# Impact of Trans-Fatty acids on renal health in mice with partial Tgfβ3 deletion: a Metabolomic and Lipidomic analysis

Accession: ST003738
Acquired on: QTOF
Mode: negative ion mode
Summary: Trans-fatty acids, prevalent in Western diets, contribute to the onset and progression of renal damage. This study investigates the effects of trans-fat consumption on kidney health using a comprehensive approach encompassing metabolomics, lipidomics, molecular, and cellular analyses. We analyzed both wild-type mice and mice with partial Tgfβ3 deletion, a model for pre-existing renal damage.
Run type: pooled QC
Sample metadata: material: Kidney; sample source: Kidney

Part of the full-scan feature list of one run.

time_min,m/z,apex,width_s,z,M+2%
13.16,68.996,1.0e3,77,-,-
13.16,121.029,9.8e2,8,-,-
13.16,376.950,9.2e2,45,-,-
13.18,473.400,1.5e3,52,-,-
13.18,993.490,1.3e3,19,1,-
13.18,129.976,1.0e3,50,-,-
13.20,832.537,1.3e3,52,-,-
13.20,296.992,9.4e2,20,-,-
13.21,841.524,2.5e3,22,1,-
13.21,255.942,9.6e2,58,-,-
13.23,860.524,1.8e3,26,-,-
13.25,854.495,2.2e3,24,-,-
13.25,160.842,9.5e2,61,-,-
13.26,806.540,1.6e3,17,-,-
13.26,889.124,1.0e3,136,-,-
13.28,892.483,1.5e3,13,-,-
13.31,248.963,1.7e3,73,-,-
13.31,892.531,1.3e3,13,-,-
13.31,943.549,1.2e3,28,-,-
13.33,765.523,1.3e3,20,-,-
13.33,789.533,1.2e3,39,-,-
13.33,689.556,1.0e3,23,-,-
13.33,832.539,9.9e2,14,-,-
13.33,218.869,9.9e2,19,-,-
13.35,874.149,1.3e3,101,-,-
13.36,892.086,2.2e3,90,-,-
13.36,894.083,2.0e3,97,1,-
13.36,905.111,1.5e3,157,-,-
13.36,877.551,1.4e3,14,-,-
13.36,841.565,1.1e3,9,-,-
13.40,661.370,1.9e3,13,-,-
13.40,895.594,1.4e3,14,1,-
13.41,719.487,3.6e3,32,-,-
13.41,942.546,2.0e3,25,-,-
13.41,875.150,1.1e3,96,-,-
13.43,652.475,2.3e3,13,1,-
13.43,893.086,1.8e3,85,-,-
13.43,663.368,1.3e3,13,-,-
13.43,668.452,1.1e3,12,-,-
13.43,158.893,9.0e2,68,-,-
